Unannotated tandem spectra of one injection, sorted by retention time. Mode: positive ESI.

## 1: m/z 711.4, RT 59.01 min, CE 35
223.2:57 267.0:320 339.3:83 382.3:54 383.2:999 427.7:58 459.1:98 487.2:70 526.0:100 539.3:136 549.4:70 594.5:98 623.4:64 639.4:206 657.3:112 673.7:99 674.8:238 675.7:62 688.1:77 692.4:54 693.2:484 701.8:84

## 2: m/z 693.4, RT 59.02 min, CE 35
413.2:78 415.2:63 530.6:116 531.3:104 543.1:82 551.5:108 562.0:61 595.4:165 603.5:93 610.7:62 611.9:69 620.6:60 621.4:197 634.3:335 639.4:137 644.3:75 646.4:235 647.6:127 648.6:76 657.2:237 674.4:999 675.4:816

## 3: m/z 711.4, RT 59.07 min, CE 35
267.1:304 347.2:66 365.4:52 367.2:29 383.1:999 384.2:37 441.3:26 496.4:25 535.3:25 577.7:54 595.3:21 612.0:24 613.2:27 636.9:23 639.3:62 649.4:25 657.3:49 675.3:46 679.4:43 692.7:69 693.4:144 694.7:31

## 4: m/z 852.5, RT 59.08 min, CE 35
671.7:17 672.5:115 688.6:64 689.9:355 690.5:999 732.5:11 808.6:16 816.4:11 825.0:12 834.0:12 834.6:152

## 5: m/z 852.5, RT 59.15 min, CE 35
671.8:25 672.5:88 688.6:35 689.9:292 690.6:999 808.4:12 816.4:11 834.4:143

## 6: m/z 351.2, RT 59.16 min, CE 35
133.0:50 147.0:55 179.2:29 195.0:360 207.0:26 229.3:24 235.1:122 241.1:46 253.1:59 255.1:30 259.3:124 264.0:22 277.1:131 281.2:361 287.2:39 293.1:64 305.4:64 310.0:22 315.2:99 323.2:34 333.2:999 341.7:51

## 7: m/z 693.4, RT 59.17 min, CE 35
525.7:59 531.4:52 595.3:129 603.3:41 613.2:55 617.7:41 619.4:72 621.2:54 628.4:50 631.4:78 639.4:53 646.1:41 646.8:45 648.7:72 649.3:84 656.4:79 657.3:115 661.6:68 662.9:44 663.7:41 674.5:999 675.6:406

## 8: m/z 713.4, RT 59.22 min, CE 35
365.2:67 366.4:71 383.2:200 384.1:349 385.2:781 427.1:88 501.2:68 550.6:96 579.3:84 587.5:426 605.3:999 623.3:879 641.2:956 647.1:74 659.2:258 668.9:68 677.3:339 686.3:123 694.8:160 695.4:439 696.4:88 703.9:77

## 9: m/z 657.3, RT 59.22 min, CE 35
203.0:78 204.0:330 219.0:165 220.1:198 275.2:576 291.2:481 367.2:23 421.1:33 437.2:145 438.3:23 454.3:70 477.3:42 493.4:690 495.3:615 511.3:999 512.3:60 559.2:23 567.3:35 621.4:39 638.7:45 639.4:252 640.4:298

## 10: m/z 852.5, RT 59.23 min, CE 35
671.4:10 672.5:72 688.6:31 690.4:999 772.6:10 808.6:16 834.5:144

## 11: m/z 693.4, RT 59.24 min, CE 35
365.4:46 385.6:49 450.5:61 535.1:84 565.3:51 594.2:74 595.1:50 601.4:101 603.2:98 607.1:67 621.3:95 629.2:53 631.4:48 634.4:150 639.4:86 646.7:142 647.5:99 648.7:50 657.4:81 666.5:67 674.5:999 675.6:737

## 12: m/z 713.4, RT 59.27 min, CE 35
384.3:65 385.2:258 401.1:58 412.5:55 487.4:77 554.8:52 561.2:62 569.3:117 587.4:341 597.2:70 605.3:398 623.3:682 641.3:999 651.4:57 659.2:580 668.9:111 670.1:138 676.3:67 677.3:364 692.6:93 694.5:70 695.3:718

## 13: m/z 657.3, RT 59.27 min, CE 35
203.0:106 204.1:315 217.9:38 219.0:184 220.0:204 275.2:688 291.1:429 375.5:43 421.3:81 437.2:168 438.4:86 454.1:73 477.4:163 493.3:698 495.4:539 510.8:63 511.4:999 558.4:36 576.3:34 638.6:68 639.3:180 640.4:237

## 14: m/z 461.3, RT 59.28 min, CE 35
129.9:152 132.0:138 196.0:69 241.0:88 280.3:122 295.3:99 301.3:69 322.4:74 327.2:85 335.4:204 339.4:73 342.0:89 363.0:84 374.3:98 399.4:93 401.2:155 407.0:127 417.3:203 425.5:110 443.4:999 451.5:151 458.5:95

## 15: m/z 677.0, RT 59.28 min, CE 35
394.2:52 514.4:66 520.5:54 535.4:83 537.9:66 575.6:61 586.7:63 587.5:52 604.4:41 612.4:59 615.4:74 617.5:999 618.6:396 622.4:452 623.4:95 631.3:133 632.4:110 640.3:410 641.3:151 641.9:45 658.2:965 659.2:362

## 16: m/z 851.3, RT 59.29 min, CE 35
671.4:85 689.3:999 833.2:23

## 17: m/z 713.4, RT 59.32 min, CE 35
333.5:70 367.2:65 383.3:63 384.4:76 385.2:249 515.6:66 525.8:56 543.6:102 561.3:76 569.4:78 587.2:305 604.4:103 605.3:627 623.3:999 641.2:870 659.3:306 668.9:95 677.2:571 689.4:89 693.0:65 695.2:975 704.6:61

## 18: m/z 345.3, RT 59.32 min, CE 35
111.0:18 120.9:47 122.9:14 125.0:13 133.0:19 135.0:45 139.1:13 149.0:12 151.0:13 153.0:14 161.1:15 165.1:13 193.1:18 217.1:170 235.2:212 253.1:99 271.1:15 273.3:14 291.3:31 309.2:637 326.3:25 327.2:999

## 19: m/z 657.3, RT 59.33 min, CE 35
203.1:74 204.0:204 219.1:132 220.1:139 275.2:612 291.2:370 391.5:36 421.3:37 437.3:141 454.3:74 477.4:52 493.3:531 494.6:61 495.4:509 511.2:999 512.2:55 576.4:35 603.2:40 621.3:45 638.9:69 639.5:147 640.5:157

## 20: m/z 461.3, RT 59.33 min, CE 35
162.0:63 173.1:131 207.0:70 212.1:99 271.0:92 288.3:63 298.9:143 301.8:117 329.1:130 335.4:135 373.3:77 375.2:74 385.4:175 387.4:98 403.0:108 404.4:211 425.0:356 429.1:282 434.5:227 443.4:999 444.4:68 445.2:125

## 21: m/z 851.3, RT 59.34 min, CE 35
671.4:79 689.2:999 832.2:11 832.9:15

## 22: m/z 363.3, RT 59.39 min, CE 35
122.9:75 140.8:93 161.0:136 175.2:106 194.4:68 271.2:63 274.6:339 281.3:65 289.2:148 300.1:86 303.2:102 309.8:104 317.3:220 322.0:67 327.4:114 333.2:98 335.1:99 340.7:79 341.7:154 345.0:999 346.3:145 354.3:258

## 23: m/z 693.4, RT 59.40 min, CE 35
331.2:84 341.3:96 355.4:53 367.1:547 390.6:136 419.1:54 523.9:70 554.9:64 577.8:49 587.4:89 597.3:84 605.6:54 623.2:149 641.3:326 658.7:83 659.3:386 661.1:66 663.3:114 676.6:519 677.4:999 678.2:81 682.1:45

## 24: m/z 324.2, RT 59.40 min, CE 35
212.0:26 268.2:999 306.2:16

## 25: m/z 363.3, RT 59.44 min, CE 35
155.0:144 204.9:199 211.1:145 223.2:308 243.3:165 250.2:167 289.2:215 294.3:235 300.5:155 305.2:176 313.7:232 317.2:249 318.6:333 319.3:341 327.2:158 332.1:181 337.9:181 341.0:271 345.2:999 346.5:430 348.2:161 354.7:273

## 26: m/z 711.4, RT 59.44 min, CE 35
265.1:30 267.1:340 347.2:191 361.4:33 365.2:194 383.1:999 559.5:34 567.2:30 577.3:77 583.1:75 594.9:49 611.6:34 621.3:33 627.7:47 629.7:34 639.2:41 649.4:40 652.7:28 657.3:38 675.2:34 684.0:34 693.1:289

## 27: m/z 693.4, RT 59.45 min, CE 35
251.1:30 331.3:51 367.3:999 382.0:22 462.5:23 532.5:80 536.4:23 553.5:23 575.6:23 587.1:34 597.4:69 605.2:27 623.5:74 628.9:27 635.5:23 641.4:93 646.0:29 659.3:126 663.1:21 668.5:64 676.6:162 677.4:304

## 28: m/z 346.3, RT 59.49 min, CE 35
121.0:56 135.0:32 155.0:35 161.1:32 173.0:89 195.1:51 212.9:424 217.1:171 218.2:112 235.2:228 236.2:143 253.1:118 254.3:47 275.1:239 292.4:51 293.2:269 300.2:31 309.2:582 310.2:447 311.0:184 327.2:987 328.2:999

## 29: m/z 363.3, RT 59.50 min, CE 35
222.9:80 237.3:147 249.3:89 261.1:83 263.9:116 276.3:83 287.6:103 293.1:269 299.3:187 305.3:242 317.3:457 318.9:254 319.6:83 321.0:83 327.1:103 335.1:83 341.1:150 343.2:92 344.7:309 345.3:999 346.3:247 353.6:140

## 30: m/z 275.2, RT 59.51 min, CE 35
104.9:113 118.9:111 131.0:89 133.1:202 145.1:189 147.0:229 157.0:66 159.1:302 161.0:140 171.1:69 173.1:197 175.1:70 183.1:72 187.0:68 197.0:109 201.0:67 215.2:80 229.2:182 233.2:65 239.2:474 247.2:134 257.1:999

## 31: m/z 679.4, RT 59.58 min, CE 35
207.1:33 221.1:17 235.2:55 263.4:12 289.3:18 315.1:70 333.2:198 351.2:999 367.1:16 514.8:417 516.2:18 544.9:15 563.4:56 607.6:15 621.3:16 624.3:26 625.4:21 637.4:11 643.3:69 660.6:117 661.3:231 662.7:17

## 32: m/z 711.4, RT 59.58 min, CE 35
239.1:12 265.1:24 267.0:512 346.1:14 347.2:88 364.2:22 365.2:103 381.2:24 382.5:221 383.1:999 478.1:38 479.1:15 558.1:19 576.1:43 577.1:17 594.0:135 595.0:37 656.1:15 674.1:36 675.2:13 692.1:81 693.2:45

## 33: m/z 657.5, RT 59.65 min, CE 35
203.3:97 204.0:237 219.1:86 220.2:213 275.1:601 276.2:55 291.3:410 375.5:34 421.2:39 437.3:143 454.3:85 477.3:123 493.3:604 494.4:101 495.4:545 496.4:68 511.3:999 512.3:111 603.4:69 621.6:69 639.4:234 640.4:267

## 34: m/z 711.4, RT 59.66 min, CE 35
239.0:14 265.1:23 266.1:22 267.0:485 346.4:14 347.2:77 364.4:20 365.1:110 381.1:19 382.3:148 383.1:999 478.1:31 479.2:14 558.2:15 576.1:41 577.2:20 594.0:101 595.1:23 674.1:29 675.1:14 692.2:71 693.2:37

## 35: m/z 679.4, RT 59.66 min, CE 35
221.2:22 235.1:69 263.2:16 315.2:101 333.2:171 351.3:999 367.3:11 447.0:11 514.5:202 515.2:97 545.3:10 563.1:78 563.7:12 619.4:15 621.2:13 624.9:16 643.0:65 660.7:44 661.4:172

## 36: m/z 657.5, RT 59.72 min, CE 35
203.2:138 204.1:266 219.1:118 220.2:189 275.1:431 291.1:354 375.5:47 421.1:81 437.3:107 438.2:63 454.4:51 477.4:55 493.4:567 494.5:125 495.3:411 496.4:105 511.3:999 512.4:89 603.3:34 621.4:64 639.4:179 640.3:129

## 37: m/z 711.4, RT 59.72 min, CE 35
265.0:22 267.0:468 346.3:14 347.2:84 364.0:20 365.1:110 381.1:13 382.4:166 383.1:999 478.1:48 479.2:13 558.1:21 576.1:50 577.1:15 594.0:111 595.1:15 674.1:46 675.3:10 692.1:61 693.2:31

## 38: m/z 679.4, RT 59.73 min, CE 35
221.0:20 235.1:64 253.1:12 297.2:11 315.2:130 333.2:168 351.2:999 391.8:13 514.6:172 545.1:18 563.1:78 625.1:14 642.2:30 643.3:85 652.1:10 660.6:85 661.4:233

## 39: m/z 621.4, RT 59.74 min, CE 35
275.2:23 291.2:16 293.0:29 397.3:13 435.1:17 461.5:18 473.3:15 475.5:26 477.4:14 487.4:20 491.3:43 505.3:48 513.5:26 515.3:15 523.3:38 524.5:21 533.3:17 549.5:50 567.4:136 576.7:16 585.4:356 603.4:999

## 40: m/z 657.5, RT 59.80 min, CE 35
203.1:46 204.1:265 219.1:109 220.0:167 275.1:557 291.2:445 375.3:39 421.2:69 437.4:102 438.5:38 493.3:562 494.4:121 495.3:660 496.3:46 511.3:999 512.3:128 598.4:55 613.4:37 621.2:43 639.4:223 640.3:234 641.4:52

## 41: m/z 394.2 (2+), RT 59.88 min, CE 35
119.0:23 146.9:506 641.3:999 642.4:33

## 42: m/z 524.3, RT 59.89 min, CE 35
277.2:67 351.2:145 383.3:281 431.1:917 449.0:33 455.3:11 456.3:29 462.8:33 474.2:335 492.2:999 506.1:719

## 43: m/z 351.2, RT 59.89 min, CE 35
167.0:17 173.1:17 195.0:22 197.2:17 211.1:19 235.0:407 241.3:24 249.1:15 251.2:17 253.1:154 259.3:32 263.2:15 275.1:40 276.6:21 277.2:156 281.2:558 293.2:28 306.3:16 315.2:78 321.6:17 333.2:999 341.7:17

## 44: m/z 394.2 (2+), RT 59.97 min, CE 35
119.0:22 146.9:490 641.3:999 642.4:24

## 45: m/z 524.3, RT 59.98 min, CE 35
277.1:58 351.2:155 383.2:281 431.1:891 449.1:29 455.1:14 456.2:29 462.8:24 474.1:434 483.2:13 492.3:999 505.5:55 506.3:661

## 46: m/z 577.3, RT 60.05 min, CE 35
221.2:24 351.8:19 403.4:24 413.3:341 421.6:35 432.9:26 449.3:22 452.5:23 488.1:20 489.9:31 496.8:28 503.4:63 513.1:29 524.6:90 540.5:46 541.2:183 541.8:35 550.0:26 558.6:246 559.3:999 561.7:27 567.6:37

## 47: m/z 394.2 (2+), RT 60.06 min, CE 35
118.9:24 146.9:492 154.9:14 375.6:22 376.2:42 384.9:14 641.3:999 642.4:89

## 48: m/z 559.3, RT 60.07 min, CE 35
311.3:11 436.3:32 437.3:31 443.4:11 487.5:13 505.3:94 515.4:24 523.3:358 541.2:999

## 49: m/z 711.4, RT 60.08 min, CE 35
239.4:71 267.1:419 347.3:195 365.1:71 383.1:999 539.4:67 546.7:64 549.3:52 564.3:52 594.1:74 617.9:52 620.9:51 644.7:64 657.3:165 661.4:65 670.7:52 675.0:94 677.3:88 689.3:66 692.8:348 693.6:301 694.5:126

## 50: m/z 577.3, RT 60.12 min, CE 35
253.5:27 382.5:59 413.6:104 447.3:36 454.6:26 487.5:34 491.3:33 492.9:43 495.4:53 496.3:55 497.2:40 511.6:60 517.2:30 522.5:52 523.5:59 528.3:45 538.7:40 540.5:80 541.3:287 558.5:210 559.3:999 568.4:30

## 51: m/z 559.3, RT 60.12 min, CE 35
331.2:10 367.3:11 436.2:10 461.2:14 479.1:11 487.2:22 497.3:21 504.7:20 505.4:110 523.2:375 541.2:999 542.9:12

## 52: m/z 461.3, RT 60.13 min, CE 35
174.0:99 213.0:172 261.4:132 289.3:118 317.3:66 318.4:64 329.0:94 332.4:145 335.1:591 339.3:99 358.2:97 363.5:107 393.3:95 401.1:89 403.3:88 415.4:254 422.4:96 431.2:239 443.3:999 445.1:140 446.9:174 452.1:203

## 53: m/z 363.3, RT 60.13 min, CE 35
159.0:48 176.1:494 188.1:63 221.1:49 233.1:68 238.2:110 261.2:53 271.4:46 275.2:44 277.2:60 289.1:75 291.3:55 301.5:54 317.0:75 319.3:52 320.6:51 327.1:124 333.2:47 336.8:59 340.4:75 345.3:999 354.3:75

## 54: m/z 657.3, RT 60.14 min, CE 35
203.2:75 204.0:210 219.0:115 220.0:156 275.2:547 291.2:387 349.3:27 421.1:35 437.3:117 438.2:28 454.3:48 477.3:79 493.4:448 495.3:559 511.3:999 512.3:24 603.3:25 613.3:34 621.4:47 638.6:54 639.3:229 640.4:155

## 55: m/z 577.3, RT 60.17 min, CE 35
188.9:16 308.0:21 335.6:19 356.7:17 372.7:36 419.1:34 443.1:22 479.0:18 497.4:49 503.3:19 505.4:22 520.4:22 523.3:37 533.1:16 541.3:301 542.1:17 555.9:53 558.6:265 559.2:999 560.0:15 567.5:26 577.1:15

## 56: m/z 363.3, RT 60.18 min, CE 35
134.9:41 176.2:122 180.1:50 223.1:82 238.2:144 253.3:48 261.2:118 271.5:40 275.2:45 279.1:47 289.3:74 313.8:60 317.1:98 318.7:64 319.5:45 327.3:89 332.8:75 343.1:72 344.7:140 345.3:999 353.7:72 354.9:37

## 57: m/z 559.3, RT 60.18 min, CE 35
367.1:20 397.2:10 437.2:13 479.2:29 487.4:32 497.0:14 505.3:86 523.3:382 541.2:999

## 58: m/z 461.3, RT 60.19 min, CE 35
183.0:52 251.1:49 263.0:55 269.4:61 282.0:82 299.0:84 323.4:75 327.1:81 335.3:214 351.3:187 380.2:56 397.7:66 398.5:180 403.5:83 413.4:68 414.1:82 417.2:60 420.4:127 421.6:59 433.8:96 443.3:999 452.2:109

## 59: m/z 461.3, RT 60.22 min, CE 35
173.9:57 261.5:71 289.0:147 319.3:62 325.1:93 326.4:76 327.4:97 333.5:74 335.2:244 346.2:73 361.2:113 363.5:79 370.1:97 387.4:114 388.2:129 415.6:229 417.3:110 429.2:76 443.2:999 444.3:104 452.7:64 455.6:132

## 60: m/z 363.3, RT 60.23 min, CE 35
176.0:167 210.0:34 223.1:106 223.9:41 232.9:60 238.3:62 263.2:39 265.3:34 283.1:96 289.3:84 293.7:42 307.4:43 308.5:49 319.3:59 327.3:114 331.9:79 340.2:107 341.3:36 342.3:47 345.2:999 345.9:67 354.2:97

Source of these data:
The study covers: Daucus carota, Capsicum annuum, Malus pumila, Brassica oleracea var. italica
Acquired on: LTQ-FT (Thermo Fisher Scientific)
Sample: organism: Brassica oleracea var. italica; tissue: stalk and floret; isolate: KDRI2022_SE62_KP002
Title: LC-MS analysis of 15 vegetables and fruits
